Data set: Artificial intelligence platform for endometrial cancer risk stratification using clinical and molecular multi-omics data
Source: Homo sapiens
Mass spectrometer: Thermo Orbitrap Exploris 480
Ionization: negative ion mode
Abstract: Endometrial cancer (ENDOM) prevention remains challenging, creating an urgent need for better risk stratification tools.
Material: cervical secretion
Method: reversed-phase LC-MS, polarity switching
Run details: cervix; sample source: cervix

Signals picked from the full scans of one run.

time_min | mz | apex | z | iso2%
6.80 | 272.089 | 2.6e5 | - | -
6.81 | 101.061 | 8.5e5 | - | -
6.81 | 192.043 | 3.2e5 | - | -
6.81 | 497.275 | 2.9e5 | - | -
6.82 | 116.921 | 8.9e5 | - | -
6.82 | 427.216 | 5.0e5 | - | -
6.82 | 291.007 | 4.7e5 | - | -
6.82 | 287.186 | 2.8e5 | - | -
6.84 | 323.223 | 5.1e5 | - | -
6.85 | 229.144 | 4.1e5 | - | -
6.85 | 455.013 | 3.4e5 | - | -
6.85 | 430.282 | 3.0e5 | - | -
6.86 | 280.061 | 2.0e6 | 1 | -
6.86 | 335.223 | 1.1e6 | 1 | -
6.86 | 325.202 | 8.8e5 | 1 | -
6.87 | 570.341 | 8.9e5 | 1 | -
6.87 | 213.150 | 5.6e5 | - | -
6.87 | 465.333 | 4.4e5 | - | -
6.87 | 174.002 | 3.0e5 | - | -
6.87 | 291.160 | 3.0e5 | - | -
6.88 | 187.134 | 2.7e6 | 1 | -
6.88 | 269.137 | 5.2e5 | - | -
6.88 | 356.244 | 3.2e5 | - | -
6.88 | 196.134 | 3.0e5 | - | -
6.89 | 498.343 | 2.0e6 | 1 | -
6.89 | 274.192 | 8.5e5 | - | -
6.89 | 496.304 | 6.5e5 | 1 | -
6.90 | 200.129 | 1.7e6 | - | -
6.90 | 170.119 | 8.0e5 | - | -
6.90 | 247.095 | 7.6e5 | - | -
6.90 | 121.102 | 5.0e5 | - | -
6.90 | 389.274 | 4.6e5 | - | -
6.90 | 445.187 | 3.9e5 | - | -
6.90 | 364.226 | 3.6e5 | - | -
6.90 | 183.139 | 3.4e5 | - | -
6.91 | 328.249 | 2.4e6 | 1 | -
6.91 | 326.234 | 7.4e5 | 1 | -
6.91 | 391.245 | 7.3e5 | 1 | -
6.91 | 141.092 | 6.0e5 | - | -
6.91 | 319.111 | 5.1e5 | - | -
6.91 | 365.227 | 4.8e5 | - | -
6.92 | 155.027 | 1.9e6 | - | -
6.92 | 157.024 | 6.9e5 | - | -
6.94 | 163.076 | 2.7e6 | 1 | -
6.94 | 473.218 | 6.0e5 | 1 | -
6.94 | 514.284 | 4.1e5 | - | -
6.94 | 245.079 | 3.3e5 | - | -
6.95 | 383.176 | 2.2e6 | 1 | -
6.95 | 277.181 | 1.4e6 | 1 | -
6.95 | 422.230 | 5.2e5 | 1 | -
6.95 | 251.165 | 4.4e5 | - | -
6.95 | 627.374 | 4.3e5 | 1 | -
6.95 | 376.270 | 2.6e5 | - | -
6.96 | 243.160 | 2.8e6 | 1 | -
6.96 | 443.198 | 2.8e6 | 1 | -
6.96 | 390.286 | 2.4e6 | - | -
6.96 | 309.171 | 1.9e6 | 1 | -
6.96 | 506.193 | 9.8e5 | 1 | -
6.96 | 479.174 | 5.4e5 | 1 | -
6.96 | 265.141 | 4.2e5 | - | -
6.96 | 225.150 | 3.6e5 | - | -
6.97 | 154.063 | 2.0e6 | - | -
6.97 | 223.170 | 1.6e6 | 1 | -
6.97 | 223.134 | 5.9e5 | - | -
6.97 | 319.203 | 5.6e5 | - | -
6.97 | 311.666 | 5.2e5 | 2 | -
6.97 | 267.160 | 4.9e5 | - | -
6.97 | 139.040 | 4.6e5 | - | -
6.97 | 111.081 | 4.3e5 | - | -
6.97 | 293.137 | 4.2e5 | - | -
6.98 | 201.150 | 2.9e5 | - | -
6.99 | 225.111 | 1.1e6 | - | -
6.99 | 199.134 | 1.1e6 | - | -
6.99 | 328.213 | 3.8e5 | - | -
7.00 | 213.150 | 2.0e6 | 1 | -
7.00 | 199.170 | 8.1e5 | - | -
7.00 | 255.160 | 5.7e5 | - | -
7.00 | 373.045 | 5.5e5 | - | -
7.00 | 269.085 | 5.0e5 | - | -
7.00 | 473.289 | 3.8e5 | - | -
7.00 | 495.296 | 3.2e5 | - | -
7.01 | 370.260 | 1.9e6 | 1 | -
7.01 | 213.067 | 6.3e5 | - | -
7.01 | 209.155 | 3.4e5 | - | -
7.01 | 337.238 | 2.8e5 | - | -
7.01 | 349.165 | 2.7e5 | - | -
7.02 | 359.223 | 3.6e5 | - | -
7.02 | 249.111 | 3.2e5 | - | -
7.04 | 207.139 | 2.9e6 | 1 | -
7.04 | 267.114 | 1.6e6 | 1 | -
7.04 | 352.076 | 3.2e5 | - | -
7.05 | 149.061 | 2.8e6 | 1 | -
7.05 | 429.192 | 7.1e5 | 1 | -
7.05 | 255.079 | 6.9e5 | - | -
7.05 | 479.349 | 5.6e5 | 1 | -
7.05 | 274.083 | 3.5e5 | - | -
7.05 | 156.103 | 3.3e5 | - | -
7.06 | 195.139 | 3.0e6 | 1 | -
7.06 | 489.081 | 8.4e5 | 1 | 43
7.06 | 229.181 | 3.4e5 | - | -
7.06 | 324.106 | 2.7e5 | - | -
7.07 | 286.145 | 2.8e6 | 1 | -
7.07 | 239.129 | 2.4e6 | 1 | -
7.07 | 308.223 | 1.7e6 | 1 | -
7.07 | 200.012 | 1.4e6 | - | -
7.07 | 309.171 | 1.1e6 | 1 | -
7.07 | 290.212 | 8.7e5 | 1 | -
7.07 | 285.161 | 7.8e5 | - | -
7.07 | 451.177 | 6.4e5 | - | -
7.07 | 257.166 | 4.4e5 | 1 | -
7.07 | 155.108 | 4.4e5 | - | -
7.07 | 202.009 | 4.3e5 | - | -
7.07 | 284.177 | 4.3e5 | - | -
7.07 | 682.512 | 3.1e5 | - | -
7.07 | 453.175 | 3.0e5 | - | -
7.08 | 454.152 | 4.6e5 | - | -
7.08 | 250.054 | 3.6e5 | - | -
7.08 | 276.197 | 3.0e5 | - | -
7.09 | 581.240 | 5.4e5 | 1 | -
7.09 | 387.254 | 3.7e5 | - | -
7.09 | 331.249 | 3.1e5 | - | -
7.09 | 339.229 | 2.6e5 | - | -
7.10 | 459.202 | 6.5e5 | - | -
7.10 | 449.174 | 3.6e5 | - | -
7.11 | 177.092 | 1.7e6 | 1 | -
7.11 | 101.934 | 1.5e6 | - | -
7.11 | 263.165 | 9.3e5 | 1 | -
7.11 | 445.296 | 3.3e5 | - | -
7.11 | 224.093 | 3.3e5 | - | -
7.11 | 327.218 | 3.1e5 | - | -
7.12 | 165.092 | 6.9e5 | - | -
7.12 | 211.095 | 6.8e5 | - | -
7.12 | 228.085 | 5.8e5 | - | -
7.12 | 309.207 | 4.0e5 | - | -
7.12 | 307.114 | 3.3e5 | - | -
7.12 | 397.161 | 3.2e5 | - | -
7.12 | 395.243 | 2.9e5 | - | -
7.12 | 344.997 | 2.8e5 | - | -
7.14 | 193.160 | 2.9e6 | 1 | -
7.14 | 375.179 | 2.3e6 | 1 | -
7.14 | 378.153 | 2.2e6 | 1 | -
7.14 | 249.186 | 2.1e6 | 1 | -
7.14 | 192.116 | 8.8e5 | - | -
7.14 | 361.163 | 5.0e5 | - | -
7.14 | 351.134 | 3.9e5 | - | -
7.14 | 315.158 | 3.5e5 | - | -
7.15 | 220.147 | 2.4e6 | - | -
7.15 | 221.103 | 1.4e6 | - | -
7.15 | 187.134 | 1.2e6 | 1 | -
7.15 | 457.182 | 3.2e5 | - | -
7.16 | 96.960 | 2.0e6 | - | -
7.16 | 185.118 | 8.5e5 | - | -
7.16 | 399.221 | 5.9e5 | - | -
7.17 | 235.134 | 1.9e6 | 1 | -
7.17 | 254.623 | 1.8e6 | 2 | -
7.18 | 407.280 | 1.2e6 | 1 | -
7.18 | 210.077 | 9.6e5 | 1 | -
7.20 | 227.165 | 7.3e5 | - | -
7.20 | 242.176 | 5.0e5 | - | -
7.20 | 469.364 | 3.3e5 | - | -
7.20 | 314.242 | 3.3e5 | - | -
7.20 | 251.165 | 3.0e5 | - | -
7.21 | 292.228 | 1.5e6 | - | -
7.21 | 216.124 | 5.2e5 | - | -
7.21 | 213.186 | 4.0e5 | - | -
7.22 | 310.239 | 1.4e6 | 1 | -
7.22 | 191.108 | 9.2e5 | - | -
7.22 | 263.628 | 8.5e5 | - | -
7.22 | 170.119 | 3.3e5 | - | -
7.22 | 272.089 | 3.2e5 | - | -
7.24 | 510.228 | 2.3e6 | 1 | -
7.24 | 401.302 | 1.0e6 | 1 | -
7.24 | 331.249 | 6.5e5 | - | -
7.24 | 532.209 | 5.9e5 | 1 | -
7.24 | 184.134 | 5.8e5 | - | -
7.24 | 339.217 | 3.2e5 | - | -
7.25 | 489.213 | 2.8e6 | 1 | 5
7.25 | 429.192 | 7.4e5 | 1 | -
7.25 | 248.132 | 7.1e5 | - | -
7.25 | 172.098 | 3.8e5 | - | -
7.25 | 239.165 | 3.2e5 | - | -
7.25 | 293.161 | 3.0e5 | - | -
7.25 | 475.197 | 2.8e5 | - | -
7.25 | 375.138 | 2.7e5 | - | -
7.25 | 465.168 | 2.7e5 | - | -
7.26 | 257.176 | 1.7e6 | 1 | -
7.26 | 272.165 | 3.4e5 | - | -
7.26 | 279.158 | 3.0e5 | - | -
7.27 | 213.149 | 9.0e5 | 1 | -
7.27 | 527.370 | 3.2e5 | 1 | -
7.28 | 413.197 | 2.0e6 | 1 | -
7.28 | 530.310 | 1.6e6 | 1 | -
7.28 | 231.175 | 8.4e5 | - | -
7.28 | 533.284 | 6.9e5 | 1 | -
7.28 | 449.216 | 3.2e5 | - | -
7.29 | 367.212 | 1.6e6 | 1 | -
7.29 | 220.147 | 1.3e6 | - | -
7.29 | 247.170 | 7.8e5 | - | -
7.29 | 343.213 | 6.0e5 | - | -
7.29 | 255.196 | 5.7e5 | - | -
